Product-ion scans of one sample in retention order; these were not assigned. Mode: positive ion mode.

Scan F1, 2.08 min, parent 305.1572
m/z,relative abundance
305.156,999
137.060,232
122.035,71
138.065,47
94.040,33
121.063,30
181.063,26
231.050,24
183.077,23
149.040,22
215.060,21
125.066,21
139.065,19
99.046,18

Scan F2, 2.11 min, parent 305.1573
m/z,relative abundance
137.059,999
305.158,786
138.064,158
119.036,132
122.036,130
139.064,119
207.053,114
94.041,105
153.074,95
213.090,92
181.063,86
227.099,84
152.068,77
182.069,77

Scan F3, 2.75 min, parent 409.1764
m/z,relative abundance
407.224,999
363.169,184
207.053,113
278.163,113
247.084,111
181.049,79
265.097,77
353.104,76
218.174,73
125.099,72
276.212,72
160.139,71
151.030,64
184.076,64

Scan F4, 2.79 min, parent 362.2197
m/z,relative abundance
181.049,999
137.059,460
167.070,397
182.053,150
123.043,146
204.089,138
140.047,134
105.067,129
135.080,129
155.073,125
163.074,121
95.049,119
162.068,109
145.065,101

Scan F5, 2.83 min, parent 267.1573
m/z,relative abundance
267.157,999
131.085,334
144.056,302
157.065,272
204.078,263
145.062,259
129.071,245
159.081,245
133.064,220
128.061,216
145.099,216
249.147,211
249.110,207
141.071,198

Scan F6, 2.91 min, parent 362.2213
m/z,relative abundance
181.049,999
137.059,371
182.052,259
151.074,186
167.071,163
197.097,161
131.047,149
195.080,144
121.067,135
205.064,133
107.046,128
160.053,128
203.107,128
147.042,115

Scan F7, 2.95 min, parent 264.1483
m/z,relative abundance
145.064,999
249.146,999
190.063,924
99.043,856
105.068,736
156.057,721
121.103,668
117.073,579
109.103,563
107.086,526
95.080,518
99.081,518
217.084,518
129.071,511

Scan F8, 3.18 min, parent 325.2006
m/z,relative abundance
325.196,999
181.050,320
323.178,214
149.135,172
141.021,156
181.082,156
165.091,145
107.083,143
123.082,143
291.191,140
306.199,140
105.071,137
109.061,130
119.051,127

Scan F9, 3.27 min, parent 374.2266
m/z,relative abundance
123.078,999
147.048,825
98.097,796
181.048,796
123.045,782
188.146,724
146.072,666
151.038,666
158.117,652
95.085,608
130.030,594
149.127,594
133.104,579
293.152,579

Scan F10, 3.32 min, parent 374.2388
m/z,relative abundance
119.049,999
116.106,854
151.042,844
203.109,630
133.088,582
303.151,466
146.055,417
85.031,407
248.074,388
124.047,369
105.052,359
138.034,359
166.113,359
290.123,359

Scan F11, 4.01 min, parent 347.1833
m/z,relative abundance
347.182,999
111.080,865
95.085,760
262.135,731
163.112,701
226.114,686
107.087,581
119.086,581
221.050,581
251.056,581
147.116,567
150.095,552
163.080,552
177.089,552

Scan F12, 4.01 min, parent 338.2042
m/z,relative abundance
170.055,999
168.132,982
338.205,930
319.190,895
101.058,878
153.088,827
251.083,792
130.041,758
150.068,706
159.079,654
125.057,637
181.051,637
220.060,637
131.083,620

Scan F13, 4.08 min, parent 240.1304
m/z,relative abundance
105.033,999
163.074,180
105.071,164
106.035,148
109.029,128
105.005,110
95.089,99
148.067,90
159.036,90
107.084,79
147.077,79
197.117,79
117.067,74
164.079,74

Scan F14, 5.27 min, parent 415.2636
m/z,relative abundance
415.266,999
271.151,249
272.158,40
119.086,25
145.099,24
205.124,23
150.139,22
301.181,21
187.112,20
413.301,19
283.136,18
262.129,16
246.102,15
277.168,15

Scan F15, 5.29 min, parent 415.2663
m/z,relative abundance
415.267,999
271.152,316
272.156,47
413.304,33
205.099,25
93.069,24
273.156,24
119.084,20
121.102,18
97.057,16
108.093,16
260.104,16
136.034,15
239.126,15

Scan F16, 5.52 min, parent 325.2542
m/z,relative abundance
325.254,999
95.087,160
209.127,97
215.084,97
111.084,93
149.089,90
268.268,83
227.117,81
256.089,81
288.286,81
171.036,79
173.044,79
281.109,79
131.082,76

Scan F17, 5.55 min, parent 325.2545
m/z,relative abundance
325.254,999
268.264,54
123.041,51
323.184,51
193.125,45
226.218,43
117.003,39
165.121,35
256.068,35
143.088,34
135.085,33
227.220,33
308.098,33
137.130,31

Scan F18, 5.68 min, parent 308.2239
m/z,relative abundance
213.240,999
92.057,719
214.244,655
91.054,645
306.307,592
212.237,241
93.060,155
305.302,112
215.246,78

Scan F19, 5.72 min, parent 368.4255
m/z,relative abundance
368.425,999
268.264,759
123.114,99
105.067,82
119.083,62
91.070,61
173.079,55
318.130,54
125.098,52
165.124,52
188.072,52
208.129,52
231.054,52
261.159,52

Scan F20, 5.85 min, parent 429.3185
m/z,relative abundance
429.318,999
171.116,109
288.173,96
85.060,88
121.065,86
254.247,81
295.204,81
324.331,81
208.963,79
253.161,79
176.131,75
97.094,73
271.093,73
95.050,71

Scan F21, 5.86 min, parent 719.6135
m/z,relative abundance
226.216,999
360.309,186
304.300,144
227.219,129
361.311,50

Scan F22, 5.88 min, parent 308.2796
m/z,relative abundance
213.240,999
214.244,912
306.306,848
91.054,817
92.057,719
212.239,319
93.060,214
305.301,167
215.249,89
304.296,70
85.095,51
92.077,50
147.119,49
93.038,46

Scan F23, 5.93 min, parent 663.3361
m/z,relative abundance
663.334,999
563.396,47
153.090,44
227.127,44
543.384,35
561.399,34
661.354,34
133.084,24
285.187,24
175.149,22
437.323,22
161.131,20
137.130,19
149.094,19

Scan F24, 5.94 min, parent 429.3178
m/z,relative abundance
429.319,999
151.106,94
95.086,90
183.139,90
159.180,81
325.332,79
201.150,76
350.240,72
107.070,70
188.121,69
135.119,67
142.078,67
149.132,67
201.128,67

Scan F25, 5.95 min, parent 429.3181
m/z,relative abundance
429.318,999
97.064,109
324.325,79
151.119,78
163.107,73
223.136,65
205.129,62
89.074,60
95.086,60
174.938,60
181.126,60
176.088,59
424.692,57
413.157,56

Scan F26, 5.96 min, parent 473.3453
m/z,relative abundance
473.344,999
135.079,135
121.066,113
204.106,111
133.089,109
146.094,98
221.158,98
215.139,92
384.195,92
109.066,88
121.105,86
312.157,86
128.061,83
177.084,83

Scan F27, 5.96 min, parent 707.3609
m/z,relative abundance
707.361,999
277.214,103
607.428,91
133.085,75
233.190,67
606.428,60
608.436,56
605.420,54
227.128,54
309.281,51
177.112,49
705.373,45
278.217,42
705.422,41

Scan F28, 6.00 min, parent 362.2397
m/z,relative abundance
226.216,999
227.219,191
105.033,173
163.075,77
106.039,58
164.078,56
109.102,43
133.088,40

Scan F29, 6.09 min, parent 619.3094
m/z,relative abundance
619.309,999
540.005,89
499.361,88
500.366,41
477.984,29
227.129,28
617.357,28
475.993,27
539.356,26
558.014,26
413.981,24
455.991,21
415.972,21
351.962,19

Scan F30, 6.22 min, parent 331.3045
m/z,relative abundance
240.269,999
91.054,706
254.248,389
241.272,141
255.251,64

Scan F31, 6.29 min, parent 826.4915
m/z,relative abundance
245.138,999
227.127,867
313.274,845
483.368,379
332.331,273
189.111,175
484.372,167
228.131,160
314.277,156
246.141,126
333.335,100
255.231,82
171.103,75
251.132,68

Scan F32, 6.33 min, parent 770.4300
m/z,relative abundance
133.086,999
177.112,677
89.058,528
147.047,410
283.174,354
119.053,352
163.079,326
144.078,322
221.137,247
225.044,243
299.063,233
189.093,227
145.069,225
251.131,212

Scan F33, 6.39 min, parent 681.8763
m/z,relative abundance
133.086,999
147.046,583
177.112,573
119.052,540
207.103,514
679.418,483
163.077,476
89.059,461
223.063,316
184.072,308
251.128,308
225.044,294
107.084,263
144.077,260

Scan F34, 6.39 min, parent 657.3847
m/z,relative abundance
133.086,999
163.078,429
207.105,366
119.051,333
177.112,304
189.094,295
223.064,292
89.060,283
147.047,269
575.412,232
225.043,201
221.140,188
227.199,169
655.397,169

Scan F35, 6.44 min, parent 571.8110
m/z,relative abundance
89.059,999
133.086,983
177.111,697
225.042,625
147.045,461
299.058,435
119.052,359
313.276,353
223.065,302
125.095,297
195.050,297
251.128,277
314.277,277
93.070,271

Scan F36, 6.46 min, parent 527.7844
m/z,relative abundance
245.139,999
133.087,909
189.110,819
125.094,778
227.127,748
337.275,658
207.105,598
119.051,592
89.059,539
147.047,532
177.111,497
97.101,425
121.098,407
149.040,395

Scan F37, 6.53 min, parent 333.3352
m/z,relative abundance
240.269,999
91.054,723
241.272,167
333.334,156
92.057,60

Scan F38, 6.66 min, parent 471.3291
m/z,relative abundance
471.329,999
271.151,167
272.156,22
468.361,17

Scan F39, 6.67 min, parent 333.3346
m/z,relative abundance
240.269,999
91.054,652
241.271,234
333.334,176
92.057,51

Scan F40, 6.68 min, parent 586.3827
m/z,relative abundance
227.200,999
228.203,190
103.073,46

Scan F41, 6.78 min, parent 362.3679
m/z,relative abundance
268.300,999
360.363,825
91.054,593
269.303,234
92.057,65
362.370,43

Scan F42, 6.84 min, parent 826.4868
m/z,relative abundance
133.086,999
823.446,482
147.045,402
119.051,399
207.104,398
177.113,344
299.061,316
824.446,301
89.059,284
163.078,279
251.133,195
167.055,188
159.102,166
175.095,164

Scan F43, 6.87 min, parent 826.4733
m/z,relative abundance
133.085,999
177.111,644
207.104,460
163.078,448
89.058,391
147.047,344
119.051,342
299.062,296
251.132,288
221.139,235
189.094,228
159.101,192
145.068,189
115.075,157

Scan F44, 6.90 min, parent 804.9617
m/z,relative abundance
133.085,999
177.112,621
147.047,469
119.052,425
89.059,412
207.104,392
163.078,363
251.131,334
221.138,262
299.062,258
189.094,213
167.054,188
159.102,180
145.068,178

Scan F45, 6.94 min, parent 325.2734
m/z,relative abundance
186.222,999
184.204,138
187.222,92
285.180,41

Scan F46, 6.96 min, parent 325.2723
m/z,relative abundance
186.222,999
187.226,132
184.207,130
95.085,41

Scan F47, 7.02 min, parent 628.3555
m/z,relative abundance
133.085,999
299.062,693
147.047,660
119.052,603
207.104,584
163.079,462
177.112,405
89.058,353
251.131,251
167.056,195
281.052,177
115.074,173
189.093,166
195.051,163

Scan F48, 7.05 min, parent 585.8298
m/z,relative abundance
147.047,999
133.085,953
207.104,953
119.052,917
299.061,893
89.059,674
163.078,477
177.113,438
167.055,406
145.069,382
300.061,346
281.053,310
195.052,270
251.130,247

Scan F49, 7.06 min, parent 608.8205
m/z,relative abundance
119.052,999
133.085,935
299.060,765
207.105,754
147.047,645
353.267,562
89.057,524
195.050,509
529.409,471
300.063,445
281.050,388
163.079,377
251.128,354
406.327,324

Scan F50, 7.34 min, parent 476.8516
m/z,relative abundance
283.263,999
284.267,361
340.321,235
282.279,202
269.249,135
397.325,113
307.106,112
398.339,90
363.171,86
251.046,78
95.087,77
239.240,77
109.099,76
89.059,73

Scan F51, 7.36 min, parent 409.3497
m/z,relative abundance
409.350,999
91.053,246
251.046,204
134.096,181
316.303,175
311.295,168
95.089,162
317.303,149
73.997,139
136.015,126
142.081,123
327.074,116
407.333,116
109.104,107

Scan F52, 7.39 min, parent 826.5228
m/z,relative abundance
283.263,999
824.522,354
823.517,353
133.086,136
284.267,106
824.411,94
119.052,84
147.047,67
826.531,64
824.917,58
207.105,54
145.068,52
299.063,51
184.072,49

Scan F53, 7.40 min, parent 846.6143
m/z,relative abundance
283.263,999
284.267,182
133.085,120
177.111,75
846.613,59
89.059,47

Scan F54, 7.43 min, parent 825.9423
m/z,relative abundance
824.411,999
133.086,303
119.051,166
177.112,156
89.059,129
207.105,120
251.130,113
147.047,109
823.570,105
159.101,84
163.079,84
189.094,68
221.139,64
355.072,61

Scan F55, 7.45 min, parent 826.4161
m/z,relative abundance
824.913,999
824.411,963
826.414,199
133.086,95
207.103,42
177.112,40

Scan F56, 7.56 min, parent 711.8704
m/z,relative abundance
133.085,999
147.048,546
119.052,472
207.105,440
163.079,414
89.059,393
177.111,383
355.070,354
283.263,279
251.131,273
167.056,183
299.062,159
356.073,151
189.094,147

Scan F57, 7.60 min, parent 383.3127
m/z,relative abundance
383.312,999
310.310,930
91.053,150
212.236,120
296.333,77
366.404,71
149.018,57
213.238,53
311.318,52
125.017,46
95.083,45
149.128,45
96.089,43
205.191,43

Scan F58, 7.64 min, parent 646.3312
m/z,relative abundance
133.085,999
119.052,733
177.112,694
147.048,637
355.073,547
207.105,478
163.077,461
167.057,442
239.096,415
347.215,312
189.093,283
195.051,267
251.131,267
286.013,257

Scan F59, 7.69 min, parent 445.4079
m/z,relative abundance
310.310,999
311.307,272
312.301,116

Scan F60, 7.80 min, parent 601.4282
m/z,relative abundance
601.427,999
311.294,139
331.171,38
298.282,32
183.102,26
297.276,26
133.087,26
299.284,24
312.298,23
189.114,20
599.406,18
426.335,16
121.102,14
427.346,13

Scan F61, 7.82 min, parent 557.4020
m/z,relative abundance
557.403,999
311.294,559
312.299,140
313.296,41
233.113,38
177.108,36
133.087,29
421.240,27
259.132,27
398.277,22

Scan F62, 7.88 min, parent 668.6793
m/z,relative abundance
133.086,999
184.073,665
177.111,582
89.059,404
666.427,390
665.428,287
283.176,237
221.135,231
166.090,222
199.094,154
119.053,147
283.264,129
188.101,128
657.365,128

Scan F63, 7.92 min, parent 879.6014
m/z,relative abundance
879.602,999
133.086,57
311.295,54
312.298,44
177.112,44
207.105,33
89.059,23
147.047,22
119.052,20
251.130,18
163.079,16
189.094,16
159.102,14
313.301,13

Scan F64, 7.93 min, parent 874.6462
m/z,relative abundance
311.295,999
312.298,222
133.086,151
177.112,90
874.644,56
89.059,53
147.047,49
207.105,45
119.051,44

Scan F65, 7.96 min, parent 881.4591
m/z,relative abundance
133.086,999
177.112,484
207.105,381
89.059,319
163.078,310
119.052,282
147.047,271
879.601,268
251.131,262
166.090,202
189.094,164
144.077,162
159.101,155
881.457,150

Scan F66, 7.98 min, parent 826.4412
m/z,relative abundance
133.086,999
423.307,781
207.105,672
119.052,620
163.079,552
311.294,531
89.060,492
177.112,436
147.048,420
424.313,289
251.130,279
189.095,231
359.030,226
115.074,223

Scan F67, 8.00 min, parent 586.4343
m/z,relative abundance
586.434,999
425.338,617
329.198,599
135.082,405
426.349,323
583.469,323
291.198,317
133.084,311
330.200,294
121.065,270
441.373,253
217.143,235
177.102,223
314.280,217

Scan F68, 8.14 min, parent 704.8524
m/z,relative abundance
119.052,999
133.085,955
207.105,720
147.046,685
89.058,558
163.079,542
177.112,451
167.055,390
251.129,317
239.095,305
225.043,302
299.062,240
145.066,237
149.046,228

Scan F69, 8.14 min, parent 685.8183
m/z,relative abundance
685.817,999
133.085,56
147.047,48
119.052,43
207.105,38
89.059,36
227.127,35
239.094,31
163.079,29
167.055,27
177.111,25
483.367,24
149.044,23
397.221,21

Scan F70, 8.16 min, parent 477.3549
m/z,relative abundance
311.295,999
477.354,770
312.298,287
109.101,68
147.116,62
149.094,49
279.232,49
161.077,47
312.356,47
123.081,45
219.062,45
249.157,45
327.219,45
171.111,43

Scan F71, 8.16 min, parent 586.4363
m/z,relative abundance
586.432,999
329.194,778
333.167,604
233.111,547
323.292,363
473.318,321
137.095,284
334.165,284
113.062,258
300.159,258
95.046,252
291.187,242
199.166,226
331.144,226

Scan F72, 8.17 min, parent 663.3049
m/z,relative abundance
663.303,999
227.126,116
387.237,108
409.220,102
477.354,81
133.085,80
660.471,79
119.051,77
189.112,76
505.347,72
455.372,66
483.367,63
625.464,62
89.059,61

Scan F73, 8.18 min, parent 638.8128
m/z,relative abundance
119.052,999
133.086,767
167.054,607
147.047,590
89.059,458
207.105,445
163.078,372
251.132,291
239.095,261
225.043,213
359.029,182
299.062,172
149.044,163
177.113,155

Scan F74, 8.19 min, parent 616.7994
m/z,relative abundance
119.052,999
147.047,746
167.055,632
89.059,625
163.079,531
207.105,510
133.086,506
149.044,373
251.130,300
177.111,276
359.026,260
239.095,242
299.061,232
225.042,229

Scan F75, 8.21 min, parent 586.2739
m/z,relative abundance
333.168,999
119.052,752
133.084,536
167.057,417
89.058,382
147.047,382
183.102,370
584.416,363
207.103,301
583.411,297
263.166,289
377.300,274
163.080,266
179.103,258

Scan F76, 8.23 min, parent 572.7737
m/z,relative abundance
317.171,999
119.052,691
163.079,673
89.058,424
133.085,392
167.055,345
147.046,319
225.045,313
319.186,251
570.402,249
355.074,225
149.045,223
263.161,214
189.093,206

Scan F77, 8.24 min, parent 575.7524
m/z,relative abundance
575.753,999
119.052,218
317.170,189
573.419,135
319.182,118
572.419,95
133.090,90
149.044,79
321.165,78
167.056,74
515.402,61
147.050,55
573.368,52
263.164,48

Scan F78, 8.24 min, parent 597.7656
m/z,relative abundance
597.767,999
311.297,326
167.056,191
147.048,171
135.116,162
309.277,155
109.100,146
153.089,142
161.130,127
280.162,122
291.165,122
312.294,113
205.103,107
217.083,107

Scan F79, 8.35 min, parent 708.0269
m/z,relative abundance
133.086,999
177.112,715
89.058,454
221.137,410
144.077,400
283.174,353
705.488,283
283.261,245
299.062,216
227.127,196
207.104,171
188.102,135
119.053,131
189.096,129

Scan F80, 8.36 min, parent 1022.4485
m/z,relative abundance
207.105,999
133.085,975
163.078,664
177.112,654
251.129,539
147.047,511
89.059,490
189.092,449
119.051,421
469.280,327
159.101,280
115.075,221
145.067,213
299.060,208

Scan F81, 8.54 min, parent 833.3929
m/z,relative abundance
833.393,999
133.086,118
119.052,55
207.104,54
177.111,44
147.047,44
89.059,43
144.077,41
163.078,38
189.093,31
251.130,28
115.075,20
167.055,19
159.102,19

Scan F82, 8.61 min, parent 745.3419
m/z,relative abundance
745.341,999
133.086,80
119.052,62
167.055,41
147.046,40
207.105,34
177.112,32
89.059,27
239.096,27
144.077,23
163.078,23
251.130,22
225.043,19
299.063,19

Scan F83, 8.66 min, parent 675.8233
m/z,relative abundance
119.052,999
133.085,933
147.047,910
167.054,702
207.105,637
89.060,615
163.078,588
239.095,455
149.043,342
299.062,336
673.464,290
189.094,280
177.113,275
251.131,269

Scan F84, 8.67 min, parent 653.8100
m/z,relative abundance
119.052,999
167.055,816
147.047,808
207.105,718
89.059,635
133.086,620
163.077,616
299.060,456
239.096,401
251.131,347
177.113,328
149.045,305
189.094,242
145.068,227

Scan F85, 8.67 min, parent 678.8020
m/z,relative abundance
678.800,999
119.052,53
283.264,52
167.055,51
207.102,51
133.087,50
239.096,45
163.078,37
89.059,35
299.060,32
147.047,27
251.133,25
676.484,23
195.053,21

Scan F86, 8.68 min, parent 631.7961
m/z,relative abundance
119.052,999
167.055,700
133.086,676
147.048,664
239.097,512
207.104,469
89.059,454
629.491,383
163.079,348
299.061,330
149.044,211
225.043,210
77.005,178
251.131,160

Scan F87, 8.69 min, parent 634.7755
m/z,relative abundance
634.774,999
167.054,100
147.047,69
119.052,67
163.077,53
239.093,47
89.059,46
207.104,39
211.094,39
133.085,39
149.045,33
631.434,32
177.110,27
164.077,20

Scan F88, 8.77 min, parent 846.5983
m/z,relative abundance
846.598,999
228.203,72
227.200,71
844.576,47
283.262,45
842.637,37
843.632,34
845.082,33
229.207,26
269.246,25
311.294,20
843.582,17
844.637,17
177.111,15

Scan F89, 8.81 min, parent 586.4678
m/z,relative abundance
586.475,999
317.173,550
412.363,303
583.452,303
227.201,269
584.449,216
305.135,167
105.068,158
227.129,158
301.147,158
93.067,155
179.106,155
155.036,152
283.277,148

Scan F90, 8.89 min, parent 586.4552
m/z,relative abundance
411.362,999
412.364,364
413.367,128
583.452,85
584.459,81
161.100,46

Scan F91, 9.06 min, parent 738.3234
m/z,relative abundance
738.323,999
119.052,33
147.047,32
89.059,31
133.086,29
207.105,26
167.054,24
163.078,21
239.096,19
251.131,12
149.045,11
145.067,10
240.095,10
299.062,9

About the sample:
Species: Homo sapiens
Instrument: maXis
Study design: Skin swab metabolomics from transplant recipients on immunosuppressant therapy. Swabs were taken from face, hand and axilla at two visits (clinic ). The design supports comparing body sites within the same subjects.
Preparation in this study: Skin sampled with 50% ethanol-soaked cotton swabs, extracted with 100% methanol, internal standards sulfamethizole and sulfachloropyridazine; reverse-phase C18 LC-MS, ESI positive, maXis Impact HD.
Material: hand skin swab
Method: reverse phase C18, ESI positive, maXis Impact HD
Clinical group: transplant recipients, chronic illness
Time: lab visit
Side: Left
Extract: methanol 100%
Treatment: immunosuppressant therapy after organ transplant
Data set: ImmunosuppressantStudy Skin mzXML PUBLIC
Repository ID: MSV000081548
